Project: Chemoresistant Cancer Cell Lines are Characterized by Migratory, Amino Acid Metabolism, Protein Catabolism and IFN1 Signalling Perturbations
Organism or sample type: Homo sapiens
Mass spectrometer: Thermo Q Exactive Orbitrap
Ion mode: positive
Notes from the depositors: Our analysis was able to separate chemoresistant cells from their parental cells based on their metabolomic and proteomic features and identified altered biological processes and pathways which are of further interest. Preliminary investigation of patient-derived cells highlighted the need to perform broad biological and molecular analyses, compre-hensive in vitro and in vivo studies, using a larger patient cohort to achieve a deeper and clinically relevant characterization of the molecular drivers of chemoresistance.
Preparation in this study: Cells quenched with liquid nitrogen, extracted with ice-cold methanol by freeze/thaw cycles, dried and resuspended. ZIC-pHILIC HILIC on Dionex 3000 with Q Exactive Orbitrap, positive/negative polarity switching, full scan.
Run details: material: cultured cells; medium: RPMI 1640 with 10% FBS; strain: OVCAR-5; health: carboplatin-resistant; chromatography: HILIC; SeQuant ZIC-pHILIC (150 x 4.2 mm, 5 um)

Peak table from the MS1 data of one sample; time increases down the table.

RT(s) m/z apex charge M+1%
974 128.935 1.3e6 - -
974 144.959 1.1e6 - -
974 147.001 9.2e5 - -
974 598.836 7.7e5 - -
975 997.756 9.3e5 - -
975 475.827 6.7e5 - -
975 168.954 6.6e5 - -
975 669.825 5.6e5 - -
977 986.762 7.4e5 - -
977 164.074 7.0e5 - -
977 928.755 6.1e5 - -
978 128.963 1.8e6 - -
978 853.794 9.0e5 - -
978 170.087 8.6e5 - -
978 190.993 8.3e5 - -
978 144.938 8.1e5 - -
978 156.083 5.5e5 - -
979 372.010 1.7e6 - -
979 565.889 8.5e5 - -
979 212.975 6.2e5 - -
979 1028.751 5.7e5 - -
981 144.966 1.2e6 - -
981 727.821 1.1e6 - -
981 352.755 6.9e5 - -
982 915.793 8.2e5 - -
983 370.013 3.5e6 - -
983 261.023 1.9e6 - -
984 146.958 6.9e5 - -
984 131.962 6.3e5 - -
985 352.253 2.7e6 - -
985 128.963 1.7e6 - -
985 433.933 9.3e5 - -
985 145.027 8.4e5 - -
985 340.281 5.7e5 - -
986 144.967 1.0e6 - -
988 144.962 1.7e6 - -
988 128.939 1.2e6 - -
988 128.972 8.5e5 - -
989 145.005 1.3e6 - -
989 352.755 7.0e5 - -
989 696.851 5.8e5 - -
992 128.965 1.4e6 - -
992 128.935 1.2e6 - -
992 146.996 6.8e5 - -
993 144.935 9.0e5 - -
993 95.060 7.3e5 - -
993 147.000 6.7e5 - -
994 536.905 8.3e5 - -
994 464.835 5.8e5 - -
995 200.975 3.1e6 - -
995 306.939 2.0e6 - -
995 390.921 5.6e5 - -
997 240.967 2.5e6 - -
997 412.903 6.1e5 - -
998 346.931 6.0e5 - -
999 633.007 1.2e6 - -
999 452.921 6.1e5 - -
999 217.106 5.5e5 - -
1000 589.044 2.5e6 - -
1000 464.334 1.0e6 - -
1000 232.140 6.9e5 - -
1001 611.026 1.9e6 - -
1001 291.130 8.2e5 - -
1002 617.947 1.0e6 - -
1002 504.709 7.0e5 - -
1003 584.088 1.7e6 - -
1004 144.963 1.8e6 - -
1004 146.960 8.7e5 - -
1005 145.029 9.7e5 - -
1006 145.005 1.3e6 - -
1010 144.973 2.5e6 - -
1010 325.849 1.7e6 - -
1011 218.125 2.2e6 - -
1011 144.958 1.2e6 - -
1012 415.776 2.6e6 - -
1012 417.775 9.9e5 - -
1012 411.780 2.1e6 - -
1012 529.985 1.3e6 - -
1012 146.965 5.5e5 - -
1013 551.965 6.9e5 - -
1014 146.968 1.0e6 - -
1016 144.970 2.4e6 - -
1016 427.095 7.8e5 - -
1017 283.019 6.8e5 - -
1017 191.066 5.9e5 - -
1018 706.225 7.4e5 - -
1019 337.172 1.3e6 - -
1020 110.071 1.4e6 - -
1020 618.072 1.3e6 - -
1020 277.103 9.4e5 - -
1020 327.846 7.9e5 - -
1021 146.165 1.7e6 - -
1021 281.820 1.2e6 - -
1021 123.055 1.1e6 - -
1021 144.938 9.0e5 - -
1021 841.781 5.8e5 - -
1022 146.961 7.6e5 - -
1022 340.217 5.8e5 - -
1022 617.947 1.5e6 - -
1023 128.071 6.0e5 - -
